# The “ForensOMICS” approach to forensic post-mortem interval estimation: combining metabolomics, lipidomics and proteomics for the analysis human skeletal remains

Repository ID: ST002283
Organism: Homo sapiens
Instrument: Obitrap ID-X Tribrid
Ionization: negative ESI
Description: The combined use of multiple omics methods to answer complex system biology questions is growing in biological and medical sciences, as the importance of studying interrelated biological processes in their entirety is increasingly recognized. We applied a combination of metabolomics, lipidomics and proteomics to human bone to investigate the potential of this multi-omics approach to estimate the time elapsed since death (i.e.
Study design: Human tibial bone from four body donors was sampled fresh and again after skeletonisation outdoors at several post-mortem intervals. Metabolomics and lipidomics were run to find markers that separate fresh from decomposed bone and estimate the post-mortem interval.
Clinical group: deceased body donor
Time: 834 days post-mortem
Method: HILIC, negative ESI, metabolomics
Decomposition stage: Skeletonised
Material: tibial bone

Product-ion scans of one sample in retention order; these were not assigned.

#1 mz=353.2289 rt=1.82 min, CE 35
71.090:8 96.959:100 115.988:9 122.975:14 307.174:21 309.074:43 325.185:10

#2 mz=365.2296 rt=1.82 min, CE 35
183.011:9 297.151:100 297.242:3

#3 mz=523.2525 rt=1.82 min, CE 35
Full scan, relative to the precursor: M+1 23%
112.985:21 265.146:16 277.183:19 297.152:18 311.168:74 325.183:30 392.975:90 417.213:31 477.247:21 523.254:100

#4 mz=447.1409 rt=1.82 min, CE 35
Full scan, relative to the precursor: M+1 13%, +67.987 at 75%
112.985:2 174.955:9 242.942:2 311.167:100 341.181:3 379.154:11 401.217:3

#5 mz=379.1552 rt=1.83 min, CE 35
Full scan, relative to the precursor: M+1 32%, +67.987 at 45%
86.037:2 154.871:2 183.011:5 186.970:2 192.960:2 250.767:2 311.167:6 312.170:100

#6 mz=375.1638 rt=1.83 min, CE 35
102.956:29 112.985:18 137.060:16 154.890:14 199.169:100 223.046:14 291.198:35 307.157:74 329.046:34 361.292:15

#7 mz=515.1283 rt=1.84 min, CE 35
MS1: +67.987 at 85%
100.933:3 112.985:5 158.974:2 174.955:7 193.113:2 242.942:5 311.167:100 379.154:18 469.275:6

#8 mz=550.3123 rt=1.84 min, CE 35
251.778:25 265.147:96 277.181:48 279.161:57 293.177:34 297.152:24 309.172:29 311.167:100 325.183:24 504.312:34

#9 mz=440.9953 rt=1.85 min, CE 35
68.995:45 96.959:18 112.985:100 172.828:14 297.152:17 311.168:43 395.227:16 395.265:44 397.272:51 405.021:11

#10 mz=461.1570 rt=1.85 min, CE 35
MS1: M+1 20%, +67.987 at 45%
112.985:3 325.182:100 325.205:3 355.197:3 393.170:10 397.242:3

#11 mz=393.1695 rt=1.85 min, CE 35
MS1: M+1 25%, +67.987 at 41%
183.011:8 325.182:100

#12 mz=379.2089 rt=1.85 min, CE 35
146.960:2 174.955:6 183.011:7 311.167:100

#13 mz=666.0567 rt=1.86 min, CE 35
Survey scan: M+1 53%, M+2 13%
184.039:2 249.054:1 311.166:2 325.182:3 326.185:1 358.998:2 543.036:1 620.063:4 636.059:2 666.057:100

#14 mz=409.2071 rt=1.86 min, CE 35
83.039:6 96.959:9 143.082:6 153.142:5 169.097:8 206.110:6 209.032:6 306.952:5 311.167:11 325.183:100

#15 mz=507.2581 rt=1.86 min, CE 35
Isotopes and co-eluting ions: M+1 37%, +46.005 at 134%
100.933:14 202.819:14 228.128:13 257.938:13 265.148:14 311.167:31 325.183:25 401.218:36 504.295:13 507.259:100

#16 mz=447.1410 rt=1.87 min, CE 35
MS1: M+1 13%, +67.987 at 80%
112.985:2 158.975:2 174.955:10 225.007:3 242.941:4 311.167:100 341.181:2 379.155:11 401.219:5

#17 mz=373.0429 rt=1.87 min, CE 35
186.124:20 225.006:23 281.757:19 297.156:22 297.192:17 309.192:25 327.165:48 327.202:100 327.238:58 357.012:25

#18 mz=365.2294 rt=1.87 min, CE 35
61.988:2 75.032:2 84.006:2 122.900:3 158.973:2 183.011:9 264.828:3 297.151:100 297.242:12 365.230:3

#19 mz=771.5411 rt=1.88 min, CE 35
201.064:8 277.182:17 297.152:18 311.167:23 312.171:9 325.182:100 422.506:9 431.525:9 528.005:10 713.566:9

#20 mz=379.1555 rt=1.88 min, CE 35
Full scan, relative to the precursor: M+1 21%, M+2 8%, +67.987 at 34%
205.047:5 261.959:5 280.875:5 297.732:5 312.170:100

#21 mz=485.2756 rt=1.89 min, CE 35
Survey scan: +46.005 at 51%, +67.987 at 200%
73.875:5 96.959:12 100.933:10 112.985:25 156.982:6 158.975:8 180.972:6 311.170:6 358.346:5 485.277:100

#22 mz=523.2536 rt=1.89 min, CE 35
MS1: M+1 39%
100.933:30 112.985:27 277.184:31 311.169:78 325.182:100 392.975:56 417.212:49 455.142:42 477.284:35 523.254:91

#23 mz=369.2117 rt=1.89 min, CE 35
124.922:44 164.926:56 206.233:55 239.250:39 251.150:51 311.167:100 369.212:51

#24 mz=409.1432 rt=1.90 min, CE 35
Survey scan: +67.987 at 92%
74.099:4 96.960:5 97.932:4 103.894:4 122.970:5 183.011:6 256.111:5 325.182:100 325.204:5 390.451:5

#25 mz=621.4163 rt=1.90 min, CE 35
79.085:16 112.985:48 248.959:20 273.121:15 293.177:28 309.074:16 311.167:22 311.221:18 325.182:100 621.421:28

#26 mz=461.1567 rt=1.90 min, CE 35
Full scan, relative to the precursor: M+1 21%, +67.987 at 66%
325.182:100 325.205:3 393.170:12 415.232:2

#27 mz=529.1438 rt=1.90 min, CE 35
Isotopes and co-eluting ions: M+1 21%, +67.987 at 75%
100.933:9 115.920:5 131.977:2 158.974:11 204.866:2 306.188:2 325.160:2 325.182:100 342.887:2 393.169:16

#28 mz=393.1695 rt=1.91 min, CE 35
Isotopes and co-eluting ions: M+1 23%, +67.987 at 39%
183.011:7 325.182:100

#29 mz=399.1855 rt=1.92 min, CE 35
109.109:30 122.870:29 124.966:27 143.863:26 190.903:29 192.856:24 293.282:29 295.083:25 325.183:38 353.217:100

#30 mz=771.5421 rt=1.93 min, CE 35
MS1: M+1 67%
128.905:2 172.081:3 183.010:2 325.182:100 426.312:4 452.209:3 455.061:3 535.511:4 556.565:4 561.676:3

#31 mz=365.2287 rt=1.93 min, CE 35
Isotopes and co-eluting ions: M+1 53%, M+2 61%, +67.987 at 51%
151.940:14 182.006:14 297.151:45 297.242:100 325.849:16 363.432:14

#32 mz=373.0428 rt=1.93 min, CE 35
77.956:15 104.044:15 105.919:15 126.094:17 212.811:15 305.214:100 307.889:15 313.975:14 327.240:16 357.011:44

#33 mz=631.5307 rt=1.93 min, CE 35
235.000:5 291.199:14 299.257:100 305.214:8 325.183:19 427.170:6 533.515:5

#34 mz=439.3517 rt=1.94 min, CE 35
94.909:52 122.873:55 169.989:50 223.203:62 270.948:51 325.182:100 343.673:60

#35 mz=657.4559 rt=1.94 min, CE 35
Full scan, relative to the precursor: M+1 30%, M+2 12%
183.011:3 325.182:100 325.205:3 639.518:5

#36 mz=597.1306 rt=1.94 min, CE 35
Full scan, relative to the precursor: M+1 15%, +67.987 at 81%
100.933:4 112.985:5 210.110:4 253.263:3 297.242:6 299.257:7 325.183:100 339.197:4 393.169:25 479.219:3

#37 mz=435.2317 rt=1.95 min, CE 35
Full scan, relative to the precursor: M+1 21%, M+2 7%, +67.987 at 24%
112.985:37 223.027:15 254.245:8 286.970:7 291.199:13 297.044:9 299.257:100 319.223:8 367.245:70 371.063:10

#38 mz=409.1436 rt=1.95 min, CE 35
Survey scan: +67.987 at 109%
118.056:4 152.012:4 183.810:4 231.026:4 252.120:4 325.183:100 371.148:6 396.939:4

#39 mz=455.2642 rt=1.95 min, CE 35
103.968:11 111.126:13 112.985:19 145.048:14 173.080:13 325.183:78 328.202:12 391.232:91 409.243:58 455.267:100

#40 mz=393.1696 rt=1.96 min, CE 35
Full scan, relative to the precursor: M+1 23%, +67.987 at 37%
183.011:5 184.019:2 325.182:100

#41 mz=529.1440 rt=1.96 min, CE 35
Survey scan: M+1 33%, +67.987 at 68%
96.959:3 100.933:4 115.920:4 124.880:3 158.975:8 217.745:4 325.182:100 338.881:3 393.170:23 402.765:4

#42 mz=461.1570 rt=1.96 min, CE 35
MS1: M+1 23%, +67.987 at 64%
325.183:100 325.205:3 393.170:15 415.233:8 425.194:3

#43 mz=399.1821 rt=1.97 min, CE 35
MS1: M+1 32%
96.924:8 100.933:12 102.127:7 110.853:8 111.064:8 116.928:37 219.759:10 339.199:16 381.172:23 399.182:100

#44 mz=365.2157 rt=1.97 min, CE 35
84.903:9 122.843:11 156.859:9 289.232:10 297.242:100 347.257:11

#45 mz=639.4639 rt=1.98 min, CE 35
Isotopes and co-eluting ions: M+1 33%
112.985:3 183.011:6 299.257:3 325.182:2 339.198:100 340.201:3

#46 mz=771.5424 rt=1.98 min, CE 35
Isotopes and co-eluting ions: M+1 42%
152.961:6 240.170:7 299.257:14 305.213:16 325.182:100 339.198:25 341.253:9 377.899:9 644.690:9 654.671:9

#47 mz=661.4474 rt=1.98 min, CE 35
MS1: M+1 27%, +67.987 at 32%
257.210:2 299.257:5 325.184:3 339.198:100 483.293:3 517.614:2 615.334:3 615.389:3 661.445:14

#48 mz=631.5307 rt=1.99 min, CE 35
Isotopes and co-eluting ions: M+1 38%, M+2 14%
299.257:100

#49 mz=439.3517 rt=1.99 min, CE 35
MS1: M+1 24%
145.858:100 156.894:82 157.175:83 341.001:82

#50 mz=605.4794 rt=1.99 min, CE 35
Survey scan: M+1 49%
79.957:8 100.933:3 305.214:100

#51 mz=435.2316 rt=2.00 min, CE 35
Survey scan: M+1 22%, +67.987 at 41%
112.985:33 299.258:100 319.224:6 321.239:5 367.245:79

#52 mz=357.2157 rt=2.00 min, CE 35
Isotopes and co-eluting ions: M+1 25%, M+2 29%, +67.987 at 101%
63.050:9 127.923:10 177.929:9 263.282:9 298.845:11 299.257:42 357.216:100

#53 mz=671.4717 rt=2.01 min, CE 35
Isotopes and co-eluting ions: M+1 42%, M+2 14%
339.198:100

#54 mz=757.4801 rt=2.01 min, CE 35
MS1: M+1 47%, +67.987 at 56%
249.070:14 299.257:100 300.261:44 308.787:14 339.198:19 340.071:16 367.244:66 368.248:60 598.500:17 622.507:23

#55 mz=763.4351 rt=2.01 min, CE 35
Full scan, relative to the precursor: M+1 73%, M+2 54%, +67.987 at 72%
299.257:54 310.109:20 339.198:38 425.840:21 441.188:60 461.154:50 483.949:21 627.517:70 717.566:35 763.438:100

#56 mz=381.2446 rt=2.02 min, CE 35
68.012:8 96.959:100 122.975:8 124.936:6 239.073:8 253.088:7 267.104:12 296.116:6 297.242:6 343.264:8

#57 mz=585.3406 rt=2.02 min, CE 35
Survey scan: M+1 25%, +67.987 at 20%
83.066:4 223.027:9 225.006:11 285.242:21 299.025:14 299.257:22 324.008:5 373.044:6 534.183:4 585.340:100

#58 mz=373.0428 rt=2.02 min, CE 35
79.957:13 177.929:7 225.006:7 258.317:7 270.953:8 299.258:9 305.214:100 329.657:8 357.012:19 367.133:8

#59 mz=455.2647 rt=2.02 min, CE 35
93.966:18 111.082:19 166.050:15 173.081:31 314.348:15 347.253:19 391.232:68 409.244:57 411.322:18 455.267:100

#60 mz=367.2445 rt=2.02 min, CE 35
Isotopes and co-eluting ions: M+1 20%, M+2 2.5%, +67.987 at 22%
299.257:100 319.224:2 321.240:3 367.244:26
